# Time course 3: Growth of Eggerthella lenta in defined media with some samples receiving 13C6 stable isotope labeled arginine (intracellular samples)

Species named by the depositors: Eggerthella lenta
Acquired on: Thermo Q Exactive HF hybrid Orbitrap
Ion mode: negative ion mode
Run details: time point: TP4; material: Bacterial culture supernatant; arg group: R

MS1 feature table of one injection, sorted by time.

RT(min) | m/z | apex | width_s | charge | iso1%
4.81 | 91.020 | 5.4e4 | 10 | - | -
4.81 | 207.931 | 4.6e4 | 101 | - | -
4.81 | 135.031 | 4.0e4 | 6 | - | -
4.81 | 191.929 | 3.5e4 | 49 | - | -
4.81 | 222.914 | 3.0e4 | 35 | - | -
4.81 | 247.893 | 2.8e4 | 49 | - | -
4.81 | 188.888 | 1.5e4 | 66 | - | -
4.81 | 488.767 | 9.8e3 | 5 | - | -
4.83 | 356.830 | 1.2e4 | 39 | - | -
4.84 | 135.011 | 6.8e4 | 27 | - | -
4.84 | 307.856 | 5.8e4 | 70 | - | -
4.84 | 104.928 | 2.1e4 | 32 | - | -
4.84 | 358.847 | 1.4e4 | 20 | - | -
4.84 | 137.905 | 1.3e4 | 57 | - | -
4.84 | 352.882 | 1.3e4 | 42 | - | -
4.84 | 146.932 | 1.3e4 | 6 | - | -
4.84 | 112.981 | 1.2e4 | 7 | - | -
4.86 | 140.986 | 5.5e4 | 8 | - | -
4.86 | 183.898 | 3.3e4 | 63 | - | -
4.86 | 214.824 | 3.2e4 | 13 | - | -
4.86 | 312.096 | 2.0e4 | 6 | - | -
4.86 | 190.918 | 1.9e4 | 18 | - | -
4.86 | 148.943 | 1.6e4 | 27 | - | -
4.86 | 212.064 | 1.3e4 | 48 | - | -
4.86 | 184.915 | 1.3e4 | 39 | - | -
4.86 | 100.905 | 1.3e4 | 7 | - | -
4.86 | 202.998 | 1.1e4 | 4 | - | -
4.86 | 201.983 | 1.0e4 | 16 | - | -
4.87 | 163.908 | 1.1e4 | 64 | - | -
4.87 | 345.819 | 1.0e4 | 17 | - | -
4.88 | 110.025 | 1.1e4 | 33 | - | -
4.89 | 184.890 | 1.6e4 | 32 | - | -
4.92 | 144.943 | 1.1e5 | 70 | - | -
4.92 | 285.909 | 5.5e4 | 118 | - | -
4.92 | 187.858 | 3.5e4 | 10 | - | -
4.92 | 388.842 | 3.0e4 | 64 | - | -
4.92 | 188.895 | 2.9e4 | 74 | - | -
4.92 | 335.862 | 2.4e4 | 47 | - | -
4.92 | 343.820 | 1.9e4 | 52 | - | -
4.92 | 189.854 | 1.5e4 | 7 | - | -
4.92 | 216.873 | 1.3e4 | 10 | - | -
4.92 | 164.035 | 1.2e4 | 29 | - | -
4.92 | 385.833 | 1.1e4 | 115 | - | -
4.92 | 350.869 | 1.1e4 | 16 | - | -
4.92 | 210.060 | 1.1e4 | 26 | - | -
4.92 | 343.894 | 1.0e4 | 9 | - | -
4.93 | 214.081 | 1.2e4 | 22 | - | -
4.93 | 136.894 | 1.1e4 | 27 | - | -
4.93 | 224.902 | 1.0e4 | 18 | - | -
4.94 | 113.008 | 2.2e4 | 4 | - | -
4.94 | 219.930 | 2.1e4 | 37 | - | -
4.94 | 187.851 | 1.4e4 | 10 | - | -
4.94 | 241.970 | 1.3e4 | 6 | - | -
4.94 | 192.890 | 1.1e4 | 22 | - | -
4.96 | 91.020 | 5.6e4 | 6 | - | -
4.96 | 190.978 | 2.9e4 | 14 | - | -
4.96 | 100.954 | 2.0e4 | 59 | - | -
4.96 | 216.935 | 1.1e4 | 66 | - | -
4.96 | 117.021 | 1.1e4 | 35 | - | -
4.97 | 482.790 | 2.2e4 | 55 | - | -
4.97 | 100.905 | 1.3e4 | 7 | - | -
4.99 | 189.812 | 1.5e4 | 37 | - | -
5.00 | 390.838 | 1.3e4 | 23 | - | -
5.04 | 187.871 | 1.6e4 | 11 | - | -
5.04 | 298.943 | 1.2e4 | 31 | - | -
5.04 | 125.036 | 1.1e4 | 16 | - | -
5.04 | 198.890 | 1.1e4 | 53 | - | -
5.06 | 146.906 | 2.2e4 | 36 | - | -
5.06 | 404.847 | 1.9e4 | 75 | - | -
5.06 | 102.934 | 1.4e4 | 11 | - | -
5.06 | 189.889 | 1.4e4 | 53 | - | -
5.06 | 316.910 | 1.3e4 | 19 | - | -
5.07 | 114.990 | 1.3e4 | 16 | - | -
5.07 | 117.056 | 1.0e4 | 32 | - | -
5.08 | 297.827 | 2.0e4 | 52 | - | -
5.08 | 321.872 | 1.5e4 | 12 | - | -
5.08 | 425.814 | 1.3e4 | 41 | - | -
5.08 | 297.870 | 1.2e4 | 55 | - | -
5.09 | 311.169 | 1.3e4 | 57 | - | -
5.09 | 214.081 | 1.1e4 | 34 | - | -
5.09 | 260.916 | 1.1e4 | 31 | - | -
5.09 | 246.865 | 1.1e4 | 10 | - | -
5.11 | 229.874 | 3.1e4 | 108 | - | -
5.11 | 190.976 | 2.8e4 | 21 | - | -
5.11 | 124.891 | 2.6e4 | 58 | - | -
5.11 | 212.133 | 2.3e4 | 38 | - | -
5.11 | 146.971 | 2.2e4 | 16 | - | -
5.11 | 340.855 | 1.7e4 | 11 | - | -
5.11 | 194.082 | 1.6e4 | 120 | - | -
5.11 | 146.932 | 1.3e4 | 7 | - | -
5.11 | 377.813 | 1.2e4 | 9 | - | -
5.11 | 196.922 | 1.0e4 | 22 | - | -
5.11 | 375.816 | 9.8e3 | 6 | - | -
5.12 | 187.909 | 3.2e4 | 18 | - | -
5.12 | 214.939 | 2.9e4 | 24 | - | -
5.12 | 134.895 | 1.2e4 | 15 | - | -
5.12 | 213.073 | 1.0e4 | 22 | - | -
5.13 | 123.902 | 4.4e4 | 34 | - | -
5.13 | 187.816 | 2.7e4 | 11 | - | -
5.13 | 267.875 | 2.4e4 | 18 | - | -
